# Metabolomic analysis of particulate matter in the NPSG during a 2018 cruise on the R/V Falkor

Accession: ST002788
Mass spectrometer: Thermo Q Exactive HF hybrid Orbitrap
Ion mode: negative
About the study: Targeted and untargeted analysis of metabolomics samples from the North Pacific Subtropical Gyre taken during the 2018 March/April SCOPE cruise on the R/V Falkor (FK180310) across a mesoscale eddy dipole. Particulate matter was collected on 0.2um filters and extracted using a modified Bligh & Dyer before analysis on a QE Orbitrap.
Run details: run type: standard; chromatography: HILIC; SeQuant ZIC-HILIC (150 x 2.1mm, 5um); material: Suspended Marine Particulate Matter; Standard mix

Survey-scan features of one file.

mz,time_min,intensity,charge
131.035,4.13,6.7e5,-
111.055,4.13,6.4e5,-
138.066,4.13,5.5e5,-
122.035,4.13,5.1e5,-
133.051,4.13,4.6e5,-
95.024,4.13,4.4e5,-
162.067,4.13,3.9e5,-
108.019,4.13,3.9e5,-
96.056,4.13,3.7e5,-
172.062,4.13,3.5e5,-
149.046,4.13,3.4e5,-
173.082,4.13,3.1e5,-
125.035,4.13,3.1e5,-
98.024,4.13,3.0e5,-
187.061,4.13,2.5e5,-
96.008,4.13,2.2e5,-
216.089,4.13,2.1e5,-
184.062,4.13,2.0e5,-
166.061,4.13,2.0e5,-
239.140,4.13,1.3e5,-
227.300,4.14,2.0e5,-
136.040,4.16,7.3e5,-
60.869,4.16,5.7e5,-
389.182,4.16,1.1e5,-
61.009,4.17,1.7e5,-
82.953,4.17,1.2e5,-
135.043,4.19,2.2e5,-
125.899,4.19,1.0e5,-
227.296,4.20,1.5e5,-
65.013,4.22,7.5e5,-
65.997,4.22,7.5e5,-
92.024,4.22,7.3e5,-
86.024,4.22,6.7e5,-
81.045,4.22,6.3e5,-
163.062,4.22,5.3e5,-
111.055,4.22,5.1e5,-
124.051,4.22,4.7e5,-
110.035,4.22,4.2e5,-
138.066,4.22,3.8e5,-
114.019,4.22,3.6e5,-
175.062,4.22,3.5e5,-
121.040,4.22,2.8e5,-
198.078,4.22,2.7e5,-
97.040,4.22,2.2e5,-
239.105,4.22,1.1e5,-
120.056,4.23,8.0e5,-
121.051,4.23,7.0e5,-
148.051,4.23,6.7e5,-
105.045,4.23,6.3e5,-
130.040,4.23,6.2e5,-
123.055,4.23,6.0e5,-
118.040,4.23,6.0e5,-
136.051,4.23,5.9e5,-
134.035,4.23,5.4e5,-
150.066,4.23,5.3e5,-
133.051,4.23,5.1e5,-
157.051,4.23,4.5e5,-
107.024,4.23,4.4e5,-
159.067,4.23,3.9e5,-
186.078,4.23,3.7e5,-
147.067,4.23,3.2e5,-
189.077,4.23,3.0e5,-
173.082,4.23,2.8e5,-
187.062,4.23,2.5e5,-
93.000,4.23,1.5e5,-
160.051,4.23,1.3e5,-
90.009,4.25,3.2e5,-
89.013,4.25,2.1e5,-
146.024,4.28,1.2e5,-
61.017,4.31,6.0e5,-
347.172,4.31,2.0e5,-
157.015,4.33,1.1e5,-
60.967,4.34,4.2e5,-
61.027,4.34,2.4e5,-
185.154,4.34,2.1e5,-
194.905,4.34,1.9e5,-
133.984,4.36,1.4e5,-
169.086,4.37,1.3e5,-
172.976,4.37,1.3e5,-
227.295,4.39,2.0e5,-
243.087,4.39,1.1e5,-
329.161,4.39,1.1e5,-
278.133,4.40,1.2e5,-
61.004,4.43,1.9e5,-
125.899,4.43,1.0e5,-
138.066,4.45,3.5e5,-
122.035,4.45,3.0e5,-
96.056,4.45,2.2e5,-
76.987,4.45,2.0e5,-
165.077,4.45,1.9e5,-
131.053,4.45,1.7e5,-
60.979,4.45,1.5e5,-
72.992,4.45,1.4e5,-
245.140,4.45,1.2e5,-
60.974,4.46,1.3e5,-
61.003,4.48,2.6e5,-
80.011,4.48,1.2e5,-
74.024,4.49,3.8e5,-
134.071,4.49,1.8e5,-
137.035,4.49,1.7e5,-
